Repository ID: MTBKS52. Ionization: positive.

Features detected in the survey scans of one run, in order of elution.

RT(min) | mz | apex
13.04 | 491.251 | 1.6e1
13.04 | 149.031 | 7.9e0
13.05 | 182.965 | 3.6e1
13.05 | 241.883 | 1.8e1
13.06 | 158.005 | 1.8e1
13.07 | 130.971 | 1.0e1
13.07 | 137.968 | 1.5e1
13.07 | 295.889 | 8.1e0
13.09 | 101.513 | 9.1e0
13.09 | 256.917 | 6.3e0
13.10 | 114.024 | 8.1e0
13.10 | 101.972 | 6.9e0
13.11 | 117.963 | 1.4e1
13.12 | 125.967 | 1.1e1
13.12 | 143.964 | 4.9e1
13.12 | 184.986 | 4.9e1
13.12 | 142.993 | 1.5e1
13.12 | 256.912 | 1.4e1
13.13 | 113.020 | 2.5e1
13.13 | 113.970 | 2.3e1
13.15 | 101.013 | 1.1e1
13.16 | 141.000 | 3.8e1
13.17 | 115.969 | 2.8e1
13.17 | 284.900 | 1.2e1
13.18 | 158.966 | 2.6e1
13.18 | 417.221 | 1.2e1
13.19 | 338.266 | 1.0e1
13.19 | 463.283 | 7.1e0
13.20 | 243.883 | 2.8e1
13.22 | 223.993 | 2.1e1
13.22 | 100.018 | 1.7e1
13.22 | 158.007 | 1.5e1
13.23 | 125.970 | 1.1e1
13.23 | 178.997 | 8.8e0
13.23 | 241.879 | 1.8e1
13.23 | 295.880 | 7.1e0
13.24 | 112.523 | 2.7e1
13.24 | 258.909 | 6.5e0
13.25 | 114.018 | 9.9e0
13.26 | 113.969 | 1.8e1
13.26 | 137.971 | 1.1e1
13.27 | 182.966 | 3.2e1
13.27 | 458.204 | 8.1e0
13.27 | 101.973 | 7.1e0
13.28 | 493.140 | 8.1e0
13.28 | 337.262 | 5.3e1
13.28 | 435.234 | 1.6e1
13.28 | 137.965 | 1.1e1
13.28 | 101.512 | 8.6e0
13.29 | 125.965 | 7.1e0
13.30 | 263.235 | 1.1e1
13.31 | 101.076 | 1.6e1
13.31 | 185.995 | 7.1e0
13.32 | 223.982 | 2.0e1
13.33 | 457.207 | 1.5e1
13.33 | 273.164 | 7.1e0
13.34 | 113.519 | 6.6e0
13.34 | 550.468 | 6.1e0
13.34 | 112.524 | 2.8e1
13.35 | 142.995 | 1.6e1
13.35 | 137.969 | 1.4e1
13.36 | 158.961 | 2.6e1
13.36 | 417.230 | 1.9e1
13.37 | 156.991 | 1.4e1
13.37 | 353.245 | 9.1e0
13.39 | 110.025 | 2.1e1
13.40 | 182.963 | 3.0e1
13.40 | 110.023 | 2.1e1
13.40 | 128.953 | 1.4e1
13.41 | 337.261 | 4.2e1
13.41 | 186.980 | 3.3e1
13.41 | 141.001 | 3.1e1
13.41 | 101.077 | 1.8e1
13.41 | 102.132 | 7.1e0
13.42 | 165.990 | 2.0e1
13.42 | 101.017 | 9.1e0
13.45 | 145.957 | 2.3e1
13.45 | 158.963 | 1.9e1
13.46 | 290.604 | 1.9e1
13.46 | 536.159 | 1.2e1
13.46 | 178.993 | 1.1e1
13.48 | 435.222 | 1.1e1
13.49 | 142.993 | 1.6e1
13.49 | 537.154 | 1.5e1
13.50 | 223.985 | 2.0e1
13.50 | 130.971 | 8.1e0
13.50 | 111.120 | 7.1e0
13.50 | 100.964 | 7.1e0
13.51 | 263.234 | 8.1e0
13.52 | 112.521 | 3.3e1
13.53 | 483.242 | 4.2e1
13.53 | 186.980 | 2.7e1
13.53 | 511.187 | 9.1e0
13.55 | 473.240 | 9.1e0
13.56 | 313.895 | 1.5e1
13.56 | 112.966 | 6.1e0
13.56 | 138.976 | 1.7e1
13.57 | 243.883 | 3.1e1
13.57 | 102.134 | 7.1e0
13.58 | 101.513 | 1.0e1
